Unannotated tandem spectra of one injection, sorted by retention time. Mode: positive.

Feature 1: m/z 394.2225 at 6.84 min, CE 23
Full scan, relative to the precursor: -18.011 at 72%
strong (>30%): 53.0787 117.0508 161.9711 228.9678 354.0932

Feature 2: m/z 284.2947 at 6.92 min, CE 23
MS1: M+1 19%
strong (>30%): 284.2945

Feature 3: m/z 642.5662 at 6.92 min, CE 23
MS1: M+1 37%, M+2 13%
strong (>30%): 74.0601 135.0807 228.9654 325.1807 375.9187 475.2499
medium (5-30%): 133.9678 151.8127 159.0224 309.9885 413.1623

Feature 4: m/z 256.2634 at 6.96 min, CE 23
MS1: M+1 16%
strong (>30%): 256.2631

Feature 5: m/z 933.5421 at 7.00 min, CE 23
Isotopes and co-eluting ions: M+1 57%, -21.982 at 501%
strong (>30%): 933.5419
medium (5-30%): 286.9901
weak (<5%): 649.2718

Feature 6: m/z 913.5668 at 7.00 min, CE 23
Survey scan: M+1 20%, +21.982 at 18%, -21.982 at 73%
strong (>30%): 283.0186 653.5378 913.5630
medium (5-30%): 284.0221 285.0230 309.0152 630.5513 631.5563 651.5321 652.5335
weak (<5%): 265.0073 341.3046 342.3081 343.3118 605.5500 629.5487 671.5444 828.5519

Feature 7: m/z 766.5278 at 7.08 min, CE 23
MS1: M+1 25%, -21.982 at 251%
strong (>30%): 625.5092
medium (5-30%): 184.0733 623.5024 624.5056
weak (<5%): 228.9676 264.2689 583.4691 626.5134 707.4615

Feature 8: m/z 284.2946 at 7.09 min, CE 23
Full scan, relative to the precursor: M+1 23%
strong (>30%): 284.2944
weak (<5%): 228.9657

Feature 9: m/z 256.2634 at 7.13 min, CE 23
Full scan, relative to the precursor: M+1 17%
strong (>30%): 256.2632

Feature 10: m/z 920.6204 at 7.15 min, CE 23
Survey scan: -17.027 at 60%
strong (>30%): 228.9675 643.5657 754.5349 784.4843 835.5062
medium (5-30%): 184.0737 211.9129 235.1879 273.1873 284.1265 746.5098 788.6098

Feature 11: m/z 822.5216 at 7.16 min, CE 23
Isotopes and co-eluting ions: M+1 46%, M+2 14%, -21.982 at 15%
strong (>30%): 754.5339
medium (5-30%): 184.0732 571.4689 695.4604 822.5306
weak (<5%): 86.0963 146.9819 185.0768 681.5411 696.4634 755.5369 763.4533 779.5173

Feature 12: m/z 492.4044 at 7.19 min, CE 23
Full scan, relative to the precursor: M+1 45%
strong (>30%): 99.1180 135.0805 142.9096 184.0734 209.1175 308.7215 316.2976 373.8409 439.9398

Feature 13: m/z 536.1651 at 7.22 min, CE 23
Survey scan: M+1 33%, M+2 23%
strong (>30%): 281.0507 299.0616 415.0363 503.1074
medium (5-30%): 149.0448 167.0556 223.0634 239.0947 359.0277 519.1362
weak (<5%): 73.0468 112.9831 221.0847 228.9601 297.0826 300.0638 341.0184 344.9763

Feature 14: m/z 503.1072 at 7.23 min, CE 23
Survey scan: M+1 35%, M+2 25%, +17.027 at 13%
strong (>30%): 149.0447 281.0507 299.0614 415.0362
medium (5-30%): 73.0468 167.0553 221.0842 239.0947 341.0172 344.9760 359.0282 503.1070
weak (<5%): 91.0573 207.0864 326.9651 339.0924 416.0362 433.0470

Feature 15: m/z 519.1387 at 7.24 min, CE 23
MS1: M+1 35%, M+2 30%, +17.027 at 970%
strong (>30%): 281.0508 299.0616 415.0366
medium (5-30%): 73.0468 149.0449 167.0555 221.0847 223.0635 239.0947 341.0185 344.9762 359.0284
weak (<5%): 91.0575 228.9678 326.9664 355.0694 416.0355 503.1081

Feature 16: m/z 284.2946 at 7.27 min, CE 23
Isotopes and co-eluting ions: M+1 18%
strong (>30%): 284.2945

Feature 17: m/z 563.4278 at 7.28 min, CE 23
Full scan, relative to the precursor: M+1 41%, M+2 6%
strong (>30%): 563.4270
weak (<5%): 397.3297

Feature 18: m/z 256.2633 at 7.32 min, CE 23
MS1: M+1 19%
strong (>30%): 256.2632

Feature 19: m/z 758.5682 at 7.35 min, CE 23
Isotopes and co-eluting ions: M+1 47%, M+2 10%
strong (>30%): 184.0732
medium (5-30%): 758.5682

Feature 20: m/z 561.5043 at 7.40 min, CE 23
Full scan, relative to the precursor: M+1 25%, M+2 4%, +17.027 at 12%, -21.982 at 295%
strong (>30%): 561.5037
weak (<5%): 560.5008

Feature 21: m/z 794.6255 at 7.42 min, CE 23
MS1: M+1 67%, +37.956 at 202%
strong (>30%): 184.0732
medium (5-30%): 611.5002 735.4924 794.6277
weak (<5%): 86.0964 146.9818 185.0769 589.5184 736.4956

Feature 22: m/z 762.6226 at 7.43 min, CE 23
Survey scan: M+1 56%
strong (>30%): 762.6226
medium (5-30%): 184.0733 185.0769
weak (<5%): 100.1120 179.9822 186.0776 482.3837 498.3786 500.3945 577.5182 719.4386

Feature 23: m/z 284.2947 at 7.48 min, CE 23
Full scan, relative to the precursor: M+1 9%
strong (>30%): 284.2945
weak (<5%): 228.9597

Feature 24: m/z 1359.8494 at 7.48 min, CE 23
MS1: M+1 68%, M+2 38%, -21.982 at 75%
strong (>30%): 1359.8480

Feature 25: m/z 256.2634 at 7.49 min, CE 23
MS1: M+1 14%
strong (>30%): 256.2631
weak (<5%): 228.9655

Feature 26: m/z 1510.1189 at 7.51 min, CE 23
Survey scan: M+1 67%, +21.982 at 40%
strong (>30%): 184.0733 760.5835
medium (5-30%): 761.5867 766.5328
weak (<5%): 185.0771 723.4948 782.5659 783.5670

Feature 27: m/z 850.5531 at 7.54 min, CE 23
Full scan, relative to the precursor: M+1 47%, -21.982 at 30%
strong (>30%): 782.5655
medium (5-30%): 599.5004 723.4923 783.5685
weak (<5%): 146.9818 207.9981 577.5181 724.4964

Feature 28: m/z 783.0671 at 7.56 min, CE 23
strong (>30%): 184.0733 599.5000 723.4924 724.4952
medium (5-30%): 86.0964 146.9817 577.5187 600.5034
weak (<5%): 202.0656 228.9590 228.9734 467.2520 526.3253 578.5220

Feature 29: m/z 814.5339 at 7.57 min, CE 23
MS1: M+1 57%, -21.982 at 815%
strong (>30%): 629.5490 673.5154 771.4918 814.5305
medium (5-30%): 164.0083 184.0732 207.9981 651.5338 755.4966
weak (<5%): 86.0963 120.9660 146.9820 185.0769 186.0775 631.5056 674.5184 691.5264 782.5655

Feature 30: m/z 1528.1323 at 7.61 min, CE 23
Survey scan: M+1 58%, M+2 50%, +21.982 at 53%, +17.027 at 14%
strong (>30%): 184.0732 760.5836
medium (5-30%): 761.5870 782.5641 783.5703
weak (<5%): 599.4996 723.4932 724.4927 725.4979 768.5852 784.5763 790.5318 808.5801 809.5870 812.5175 1528.1323

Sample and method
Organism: Homo sapiens
MS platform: Thermo Orbitrap Exploris 240
Sample: strain: HFF-hTERT fibroblasts; time: 48 hours post infection; treatment: HCMV infection (TB40/E-GFP); material: cultured fibroblast cells; sample source: Primary human fibroblast cells (HFF)
Study: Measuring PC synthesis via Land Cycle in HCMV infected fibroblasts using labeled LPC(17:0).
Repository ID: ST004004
